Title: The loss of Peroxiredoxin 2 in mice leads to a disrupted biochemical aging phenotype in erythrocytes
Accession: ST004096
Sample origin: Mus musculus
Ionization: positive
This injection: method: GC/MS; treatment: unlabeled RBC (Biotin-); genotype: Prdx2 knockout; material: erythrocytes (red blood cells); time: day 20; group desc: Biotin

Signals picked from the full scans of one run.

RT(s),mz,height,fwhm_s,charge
1075,280.5,2.2e5,3,-
1076,327.7,7.8e4,2,-
1076,325.9,9.5e4,3,-
1076,96.8,7.4e4,2,-
1076,70.9,6.6e4,4,-
1077,249.1,1.0e5,4,-
1077,95.5,9.1e4,1,-
1077,253.3,9.0e4,1,-
1078,206.0,2.8e5,3,-
1078,132.7,1.4e5,2,-
1078,401.2,7.0e4,2,-
1078,268.1,8.0e4,2,-
1079,283.2,2.1e5,7,-
1079,179.1,8.0e4,2,-
1079,284.2,7.0e4,2,-
1079,195.1,7.0e4,1,-
1080,191.9,8.4e4,1,-
1080,401.1,8.1e4,1,-
1081,417.2,6.4e4,1,-
